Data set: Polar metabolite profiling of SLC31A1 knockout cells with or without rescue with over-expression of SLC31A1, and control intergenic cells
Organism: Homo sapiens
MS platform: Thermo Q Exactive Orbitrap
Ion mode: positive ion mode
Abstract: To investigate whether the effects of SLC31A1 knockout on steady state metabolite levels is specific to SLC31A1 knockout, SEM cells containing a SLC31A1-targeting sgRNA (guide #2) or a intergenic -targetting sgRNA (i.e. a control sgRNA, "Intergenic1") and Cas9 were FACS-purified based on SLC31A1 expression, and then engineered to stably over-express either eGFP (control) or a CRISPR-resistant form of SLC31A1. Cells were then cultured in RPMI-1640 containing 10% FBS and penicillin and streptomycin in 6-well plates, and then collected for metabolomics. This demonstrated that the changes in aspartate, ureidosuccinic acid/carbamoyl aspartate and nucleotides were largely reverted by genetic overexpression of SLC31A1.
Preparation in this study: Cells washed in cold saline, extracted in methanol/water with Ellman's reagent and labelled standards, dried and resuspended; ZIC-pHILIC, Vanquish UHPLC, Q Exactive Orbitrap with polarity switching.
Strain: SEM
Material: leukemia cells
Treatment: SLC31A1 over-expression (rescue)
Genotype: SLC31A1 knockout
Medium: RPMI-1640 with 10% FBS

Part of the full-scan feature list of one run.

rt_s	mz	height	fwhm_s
515	212.095	6.6e7	25
515	132.102	2.1e7	21
515	104.071	8.7e6	49
515	204.044	5.2e6	29
515	114.091	5.1e6	25
516	219.097	1.5e7	14
516	192.086	3.3e6	11
518	148.060	4.6e6	16
519	116.071	2.1e7	8
519	202.035	6.4e6	10
519	147.040	4.7e6	10
519	239.139	4.3e6	24
521	192.050	8.9e6	14
522	274.092	3.9e6	13
526	206.066	3.4e6	11
527	104.107	1.0e7	6
527	113.107	3.3e6	105
529	120.065	9.6e7	6
529	118.079	8.0e6	6
529	713.067	7.2e6	16
529	711.070	5.7e6	16
529	338.050	4.9e6	17
529	446.054	4.2e6	16
529	340.047	3.6e6	17
529	499.057	3.6e6	13
529	144.982	3.4e6	22
529	444.056	3.3e6	16
530	125.076	2.1e7	10
530	110.071	1.9e7	6
530	102.055	1.7e7	10
530	86.060	1.3e7	6
530	74.060	8.5e6	10
530	74.096	8.4e6	29
530	233.077	6.9e6	8
530	111.092	3.6e6	38
530	107.065	3.2e6	10
530	717.061	3.1e6	16
532	156.077	1.2e8	11
532	146.165	1.2e7	13
532	440.061	1.2e7	11
532	164.085	4.8e6	10
532	439.065	3.4e6	11
534	132.066	4.2e8	16
534	165.088	9.6e7	11
534	362.084	7.1e7	11
534	361.087	1.9e7	11
534	118.079	1.8e7	8
534	284.106	1.7e7	14
534	90.055	1.2e7	8
534	258.121	1.2e7	10
534	262.102	8.5e6	8
534	114.055	7.0e6	16
534	258.091	5.9e6	10
534	446.159	4.5e6	8
534	283.110	3.7e6	14
535	258.110	2.3e9	13
535	132.076	3.5e8	14
535	441.163	2.8e7	11
535	336.087	2.3e7	10
535	133.080	1.5e7	14
535	184.073	9.0e6	13
535	259.107	7.6e6	13
535	124.999	5.7e6	11
535	432.144	4.6e6	10
535	83.060	4.3e6	13
535	515.213	3.8e6	6
535	114.066	3.2e6	19
535	133.074	3.2e6	10
537	280.092	1.6e7	14
537	129.066	1.0e7	8
540	94.062	4.0e6	8
542	90.055	2.7e7	11
543	104.107	5.3e7	14
543	129.066	1.7e7	8
545	333.086	7.9e7	33
545	118.079	5.7e6	11
546	132.102	1.4e7	29
546	355.068	6.7e6	29
546	114.091	3.8e6	10
549	323.095	3.2e6	18
553	170.058	5.9e7	14
554	146.092	1.6e7	11
554	348.070	4.9e6	13
556	126.022	6.1e6	5
557	104.107	1.7e8	18
557	664.117	2.3e7	14
557	132.102	5.5e6	6
557	173.056	5.5e6	16
557	169.058	4.9e6	14
557	147.082	4.4e6	11
557	130.055	3.9e6	13
559	147.076	5.7e8	16
559	130.050	4.7e8	16
559	148.080	3.3e7	14
559	84.044	2.5e7	11
559	171.076	1.6e7	18
559	146.165	1.1e7	16
559	101.071	8.5e6	14
561	123.055	7.5e6	11
561	147.070	4.1e6	13
565	126.022	4.5e7	13
565	123.055	8.4e6	18
565	90.055	6.5e6	6
567	146.165	1.6e7	37
569	133.061	6.7e7	13
569	361.183	5.9e6	13
569	87.055	5.7e6	13
569	116.034	3.5e6	13
570	105.110	4.8e6	10
572	265.112	1.0e7	37
572	155.043	3.5e6	11
573	74.096	8.7e6	19
577	118.086	1.4e7	18
577	86.060	6.7e6	14
577	87.044	6.6e6	14
580	104.071	3.4e7	14
580	132.102	1.9e7	22
581	298.097	1.3e7	10
581	106.050	9.6e6	6
581	250.093	3.2e6	11
583	399.145	7.7e7	8
583	114.091	1.2e7	24
585	131.118	2.2e7	16
585	247.140	4.4e6	11
586	216.063	1.0e7	13
586	76.039	4.4e6	13
586	395.161	4.2e6	18
586	222.029	3.2e6	22
588	184.059	4.4e6	11
589	184.065	2.1e7	18
589	84.044	2.1e7	8
589	389.121	3.9e6	14
591	184.082	2.5e7	18
591	427.106	1.3e7	14
591	104.107	1.0e7	13
591	184.141	6.0e6	16
591	154.074	3.5e6	13
591	148.066	3.1e6	13
593	184.073	3.5e9	18
593	367.139	4.7e8	13
593	148.060	4.3e8	16
593	130.050	1.2e8	16
593	149.064	2.4e7	16
593	102.055	2.0e7	16
593	125.000	1.5e7	19
593	550.206	1.2e7	10
593	185.070	9.7e6	19
593	339.108	9.5e6	14
593	156.042	4.6e6	13
593	98.984	4.5e6	18
594	206.055	1.9e7	22
594	184.080	1.4e7	14
596	184.008	6.3e6	14
596	184.087	5.1e6	14
597	262.050	6.7e7	25
597	131.118	2.2e7	8
597	184.062	8.2e6	19
597	184.138	3.1e6	8
600	132.102	1.1e7	6
600	136.060	9.1e6	16
600	688.136	7.2e6	11
600	220.081	4.1e6	17
602	114.091	1.2e7	8
602	508.073	9.7e6	14
602	74.096	5.3e6	21
602	84.044	5.3e6	13
604	505.069	1.5e8	14
604	134.045	4.2e6	11
604	527.052	3.8e6	14
607	306.075	3.1e6	11
608	132.102	1.7e7	40
608	428.037	1.5e7	14
610	74.096	6.6e6	10
613	250.092	7.7e6	13
615	104.107	6.3e6	13
618	166.071	7.9e7	16
618	608.089	7.8e6	14
618	245.113	6.8e6	14
618	204.087	5.6e6	16
618	120.065	3.3e6	21
632	231.097	5.9e6	14
634	74.096	7.8e6	29
634	147.076	7.4e6	6
634	258.110	5.0e6	6
639	188.176	1.1e7	45
644	263.124	5.9e6	11
655	171.113	4.3e6	455
655	104.071	3.3e6	190
656	618.074	3.8e6	32
658	136.062	8.6e6	10
658	617.949	4.0e6	24
658	706.084	3.9e6	24
658	706.227	3.8e6	29
663	508.003	8.0e7	13
663	212.095	3.4e7	32
663	529.972	2.7e7	13
663	570.999	1.3e7	13
663	705.941	3.5e6	22
666	136.062	1.7e7	8
672	405.010	7.2e6	13
672	164.128	5.5e6	29
672	422.036	3.7e6	14
676	136.062	2.6e7	48
676	247.094	4.1e6	18
676	180.050	3.8e6	10
677	291.130	8.3e6	11
680	140.082	4.0e6	30
682	147.076	5.6e6	11
685	148.060	1.6e7	22
685	305.098	1.4e7	11
685	350.156	8.2e6	11
685	203.150	6.8e6	18
685	828.090	4.7e6	42
685	709.792	4.6e6	42
685	827.923	3.5e6	42
687	327.080	8.9e6	11
688	828.424	3.2e6	43
690	242.642	1.0e7	18
692	277.103	5.0e6	11
695	710.078	5.8e6	43
695	710.222	4.4e6	43
696	709.935	6.2e6	43
696	258.110	4.3e6	6
698	130.050	1.1e7	10
698	157.170	7.8e6	54
698	147.076	6.8e6	8
698	113.107	4.0e6	173
711	130.050	1.2e7	6
711	147.076	9.3e6	6
711	258.110	6.2e6	6
717	147.076	8.2e6	6
717	258.110	4.9e6	6
725	484.976	1.0e7	13
725	502.003	6.6e6	13
725	506.944	4.3e6	14
725	547.972	3.3e6	14
727	74.096	8.5e6	29
727	147.076	4.1e6	6
727	258.110	3.8e6	6
735	74.097	6.4e6	8
735	189.160	3.9e6	18
745	483.992	5.6e6	13
754	116.071	6.1e6	16
754	133.097	5.6e6	16
761	146.165	8.3e6	28
767	161.128	9.1e6	18
767	144.102	3.5e6	19
780	74.096	7.3e6	21
784	523.998	5.5e6	13
801	113.107	3.8e6	24
808	74.096	7.4e6	23
815	218.186	3.5e6	68
818	147.113	8.6e6	18
819	155.127	1.2e7	18
819	137.103	6.0e6	19
819	130.086	4.9e6	18
824	344.059	3.1e7	10
824	322.077	3.0e7	13
824	367.135	1.2e7	10
824	132.102	7.7e6	60
824	360.033	5.4e6	10
837	74.096	7.4e6	13
847	175.119	3.3e8	24
847	130.097	4.0e6	29
847	113.107	3.7e6	24
848	176.116	4.6e6	23
853	185.127	6.3e7	23
855	127.098	3.3e6	10
858	74.096	7.7e6	23
863	136.062	4.3e6	209
863	127.098	3.9e6	23
907	74.096	6.3e6	13
914	132.102	5.2e6	78
928	74.096	6.5e6	11
946	74.096	6.1e6	7
958	74.096	6.1e6	8
966	74.096	6.6e6	18
1000	132.102	4.9e6	57
1013	72.081	4.0e6	165
1023	89.107	3.1e6	16
1038	72.081	4.6e6	11
1038	89.107	3.8e6	15
1039	74.096	6.7e6	10
1048	72.081	4.6e6	13
1048	89.107	4.0e6	11
1049	129.138	3.2e6	77
1056	74.096	6.8e6	13
1056	72.081	4.9e6	13
1056	89.107	4.2e6	10
1070	274.910	1.6e8	25
1070	486.839	3.5e7	22
1070	208.938	2.6e7	29
1070	420.867	1.5e7	22
1070	592.803	1.4e7	22
1070	636.793	1.1e7	22
1070	530.829	9.1e6	22
1070	130.958	3.2e6	29
1072	128.953	5.1e8	29
1072	234.918	1.4e8	27
1072	340.882	8.1e7	25
1072	168.946	5.2e7	29
1072	318.900	1.7e7	25
1072	424.864	1.5e7	24
1072	402.882	1.4e7	25
1072	508.847	8.1e6	22
1072	614.811	6.8e6	22
1072	698.794	5.7e6	21
1072	570.847	5.5e6	22
1072	676.811	4.7e6	22
1072	654.829	4.1e6	22
1072	782.776	3.8e6	21
1073	252.928	7.7e6	27
1073	358.892	7.3e6	25
1073	720.775	5.6e6	21
1075	380.874	6.4e7	25
1075	446.846	4.3e7	22
1075	552.811	3.0e7	22
1075	314.903	2.7e7	25
1075	658.775	1.4e7	21
1075	354.895	1.1e7	25
1075	764.739	7.0e6	19
1075	698.767	6.0e6	21
1075	804.759	4.5e6	21
1075	742.757	3.9e6	21
1075	826.740	3.8e6	17
1075	128.958	3.5e6	30
1077	275.913	4.2e6	25
1078	592.829	6.0e6	22
1078	129.957	5.8e6	29
1078	128.949	3.5e6	11
1080	486.864	5.6e6	22
1080	128.949	3.6e6	25
1081	296.918	5.6e6	27
1081	464.883	4.2e6	25
1089	462.820	3.8e6	10
1091	290.884	2.0e7	10
1091	356.856	9.6e6	10
1091	396.848	7.6e6	11
1091	224.912	3.3e6	11
1092	250.892	2.1e7	11
1092	184.920	1.0e7	11
1094	144.927	8.5e7	13
1094	306.858	9.5e6	11
1094	372.830	4.8e6	10
1094	412.822	3.6e6	10
1096	266.866	1.3e7	11
1096	388.804	3.8e6	10
1097	78.956	7.9e6	13
1097	200.894	6.8e6	11
1097	322.832	6.0e6	11
1099	160.901	6.0e7	16
1099	282.839	9.5e6	13
1100	338.806	3.5e6	11
1102	298.813	6.2e6	15
1102	216.868	4.3e6	15
1104	176.875	3.4e7	15
1104	94.930	1.4e7	13
1105	250.051	3.6e6	34
1109	94.930	1.3e7	13
1122	74.096	3.6e6	26
1132	72.081	3.5e6	41
1145	129.139	3.2e6	28
1150	74.096	5.5e6	33
1173	74.096	5.3e6	31
1181	74.096	5.4e6	20
